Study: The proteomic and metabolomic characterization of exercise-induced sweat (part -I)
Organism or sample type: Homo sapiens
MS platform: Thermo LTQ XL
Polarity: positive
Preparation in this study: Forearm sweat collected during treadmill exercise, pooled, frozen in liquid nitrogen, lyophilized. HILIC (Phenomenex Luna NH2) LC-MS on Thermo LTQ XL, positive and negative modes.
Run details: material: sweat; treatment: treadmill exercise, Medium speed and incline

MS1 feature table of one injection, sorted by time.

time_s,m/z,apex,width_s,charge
820,86.096,9.5e4,2,-
824,90.091,1.2e5,1,-
825,90.055,1.3e5,5,-
828,102.128,1.2e5,2,-
829,70.065,9.3e4,3,-
831,87.091,1.3e5,8,-
833,83.060,1.1e5,2,-
833,84.081,1.3e5,1,-
835,73.076,9.2e4,2,-
835,70.065,1.1e5,1,-
839,73.076,9.7e4,2,-
839,70.065,1.2e5,2,-
844,70.065,9.9e4,2,-
844,105.042,8.2e4,1,-
846,90.091,1.2e5,2,-
847,139.118,1.2e5,1,-
853,83.060,1.1e5,3,-
856,186.883,1.2e5,2,-
862,75.100,1.2e5,2,-
865,70.065,1.0e5,3,-
868,73.076,8.4e4,1,-
870,75.100,1.2e5,8,-
871,87.092,1.1e5,2,-
873,83.060,1.1e5,2,-
874,73.076,9.9e4,3,-
876,195.123,1.3e5,4,-
876,75.100,1.1e5,2,-
879,83.060,1.2e5,1,-
882,195.123,1.3e5,4,-
883,73.076,1.0e5,2,-
885,70.065,1.1e5,4,-
885,75.100,1.1e5,2,-
892,75.099,1.1e5,4,-
892,139.119,8.9e4,1,-
894,195.122,1.2e5,5,-
896,86.096,1.3e5,4,-
896,186.866,1.2e5,2,-
897,75.100,1.1e5,2,-
899,70.065,1.0e5,1,-
903,86.096,1.2e5,6,-
904,195.122,1.2e5,2,-
907,195.123,1.2e5,4,-
908,70.065,8.5e4,2,-
909,83.060,1.2e5,2,-
912,83.060,9.7e4,1,-
914,70.065,8.9e4,2,-
915,217.104,1.0e5,3,-
917,73.076,8.1e4,2,-
919,116.070,1.3e5,3,-
924,70.065,1.1e5,5,-
924,83.060,1.3e5,3,-
925,86.096,1.3e5,4,-
927,73.076,9.5e4,3,-
928,217.104,1.0e5,2,-
929,195.122,1.3e5,7,-
931,116.070,1.3e5,1,-
936,74.060,1.0e5,1,-
944,73.076,1.0e5,6,-
944,74.060,1.0e5,2,-
944,195.123,1.2e5,2,-
944,83.060,1.3e5,3,-
945,70.065,8.8e4,1,-
946,139.119,1.1e5,2,-
946,186.862,1.3e5,1,-
946,86.096,1.3e5,5,-
947,74.060,1.1e5,2,-
950,74.060,1.3e5,4,-
950,217.104,9.3e4,2,-
951,116.070,1.3e5,3,-
954,86.096,1.2e5,1,-
955,124.087,1.1e5,2,-
956,86.096,1.2e5,6,-
957,124.087,1.3e5,1,-
960,83.060,1.3e5,6,-
961,195.123,8.7e4,1,-
966,74.060,1.1e5,2,-
967,73.076,9.3e4,2,-
968,70.065,1.1e5,1,-
968,83.060,1.0e5,3,-
969,86.096,1.1e5,1,-
970,86.096,1.3e5,1,-
971,74.060,1.2e5,5,-
971,186.846,8.3e4,1,-
971,195.122,1.1e5,2,-
973,139.118,9.3e4,2,-
976,73.076,9.3e4,2,-
978,217.104,1.2e5,1,-
980,73.076,9.4e4,1,-
982,74.060,1.3e5,3,-
982,86.096,9.1e4,2,-
982,186.877,1.2e5,2,-
985,186.875,1.2e5,1,-
986,86.096,1.3e5,6,-
986,186.883,1.2e5,2,-
988,124.086,1.2e5,6,-
989,195.123,1.1e5,3,-
990,124.087,1.1e5,2,-
990,83.060,9.1e4,2,-
991,74.060,1.2e5,6,-
993,124.086,1.3e5,6,-
